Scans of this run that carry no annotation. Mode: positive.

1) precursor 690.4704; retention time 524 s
ions = [(99.0793, 6), (117.0895, 4), (157.0097, 2), (157.1214, 6), (186.1269, 2), (190.8992, 4), (206.1383, 5), (215.1660, 4), (228.8224, 2), (264.1734, 2), (273.1980, 3), (287.1865, 2), (291.2281, 2), (565.3653, 2), (643.4352, 2), (669.9541, 2), (679.4893, 2), (687.1322, 2), (687.4751, 3), (687.9944, 12), (688.4939, 10), (690.4737, 100)]

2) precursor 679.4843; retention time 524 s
ions = [(81.0306, 13), (99.0796, 9), (115.0750, 4), (157.1216, 15), (175.1329, 7), (176.1328, 4), (177.1175, 7), (206.1398, 18), (215.1632, 7), (233.1765, 4), (235.1583, 13), (264.1823, 6), (337.1051, 43), (338.1097, 11), (365.1363, 100), (366.1411, 18), (367.1480, 5), (488.3285, 5), (675.9042, 4), (675.9595, 7), (676.4525, 13), (677.4221, 10)]

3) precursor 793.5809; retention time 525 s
ions = [(87.0459, 12), (115.0743, 13), (117.0917, 100), (118.0973, 7), (146.1116, 7), (157.1277, 10), (159.1409, 7), (172.1485, 7), (175.1346, 44), (176.1351, 7), (195.1515, 18), (204.1532, 20), (233.1752, 81), (234.1784, 7), (253.1937, 5), (262.1920, 11), (291.2204, 31), (337.1073, 9), (349.2554, 14), (407.2955, 8), (605.5510, 7), (790.5440, 6)]

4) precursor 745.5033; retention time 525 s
ions = [(81.0297, 12), (87.0449, 100), (101.0976, 9), (115.0744, 11), (117.0888, 18), (145.0856, 7), (175.1331, 14), (186.1221, 10), (200.1252, 22), (203.1302, 25), (229.1429, 22), (247.8267, 19), (258.1648, 9), (261.1695, 14), (273.1884, 15), (337.1021, 8), (372.2496, 8), (399.2370, 9), (621.4082, 8), (741.9988, 10), (743.1998, 10), (745.5064, 23)]

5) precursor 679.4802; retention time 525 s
ions = [(81.0301, 5), (99.0825, 15), (101.0945, 5), (117.0888, 5), (157.1213, 8), (158.1248, 4), (206.1367, 6), (215.1682, 4), (235.1655, 5), (273.2076, 5), (291.2257, 4), (293.1982, 6), (337.1050, 63), (338.1051, 13), (365.1366, 100), (366.1382, 19), (381.3863, 4), (631.3972, 6), (675.9474, 19), (676.4531, 20), (676.9561, 4), (677.4082, 24)]

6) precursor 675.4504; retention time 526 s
ions = [(81.0307, 6), (87.0422, 7), (99.0786, 9), (101.0973, 12), (157.1172, 6), (175.1288, 6), (215.1976, 5), (233.1730, 10), (264.1836, 11), (272.1644, 5), (290.7315, 6), (337.1018, 36), (338.0997, 6), (365.0988, 11), (365.1371, 59), (366.1403, 9), (429.2933, 6), (631.4080, 11), (672.4488, 11), (672.9742, 25), (673.4681, 22), (675.4479, 100)]

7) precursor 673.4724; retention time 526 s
ions = [(87.0458, 40), (147.1253, 23), (157.1201, 56), (158.1224, 33), (166.1293, 19), (206.0864, 22), (255.1599, 36), (301.2448, 21), (337.1064, 44), (365.1296, 34), (383.2635, 26), (406.2441, 23), (439.2283, 24), (518.7285, 31), (573.4893, 22), (652.9449, 19), (653.4529, 26), (669.9373, 72), (670.4411, 68), (670.5387, 25), (670.9604, 53), (673.4733, 100)]

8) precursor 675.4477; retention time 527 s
ions = [(81.0307, 4), (87.0415, 6), (99.0795, 6), (115.0744, 5), (157.1233, 9), (206.1373, 6), (215.1624, 6), (235.1621, 7), (264.1827, 6), (337.1063, 25), (353.8919, 3), (365.1344, 51), (469.3272, 3), (573.3580, 3), (585.3964, 3), (624.4061, 3), (652.4534, 6), (672.0008, 4), (672.4591, 3), (672.9742, 17), (673.4738, 13), (675.4478, 100)]

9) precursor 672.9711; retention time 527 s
ions = [(99.0800, 12), (117.0914, 29), (138.0566, 10), (157.1221, 41), (195.1586, 10), (206.1427, 17), (215.1640, 11), (235.1622, 9), (283.1622, 11), (331.2513, 11), (369.2143, 10), (651.4144, 11), (652.4396, 32), (654.9509, 11), (669.3501, 9), (669.4371, 24), (669.9430, 10), (670.4232, 24), (670.4798, 20), (670.9579, 50), (671.4445, 18), (672.9731, 100)]

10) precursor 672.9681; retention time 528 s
ions = [(81.0314, 25), (87.0427, 30), (99.0803, 42), (115.0779, 12), (117.0905, 23), (157.1224, 53), (206.1410, 19), (216.1602, 13), (219.9132, 12), (235.1151, 17), (236.1606, 15), (259.1550, 13), (293.2050, 19), (337.0993, 14), (365.9144, 17), (416.7230, 12), (665.0486, 17), (669.4348, 70), (669.9299, 48), (670.4392, 45), (670.9655, 24), (672.9698, 100)]

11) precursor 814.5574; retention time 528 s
ions = [(81.0313, 10), (87.0445, 16), (99.0792, 9), (115.0741, 8), (117.0902, 27), (175.1332, 18), (176.1409, 9), (186.1207, 10), (233.1731, 19), (337.1034, 19), (365.1336, 9), (429.2789, 11), (447.2871, 9), (583.8854, 9), (679.4540, 9), (763.5163, 10), (795.5489, 11), (805.0681, 12), (810.5891, 12), (812.0640, 23), (812.5782, 18), (814.5618, 100)]

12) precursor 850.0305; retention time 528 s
ions = [(87.0437, 4), (136.0372, 4), (166.1214, 4), (215.1623, 4), (233.1749, 5), (236.9663, 5), (243.8410, 4), (290.9247, 4), (317.9404, 4), (371.1013, 5), (523.9589, 5), (655.9774, 5), (675.9937, 8), (807.8836, 4), (808.0020, 100), (808.9156, 4), (808.9980, 14), (810.0151, 5), (815.5526, 4), (816.5581, 4), (846.0888, 4), (846.5826, 8)]

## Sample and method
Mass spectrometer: maXis
Sample: run type: blank
Data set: Danone fermentation study
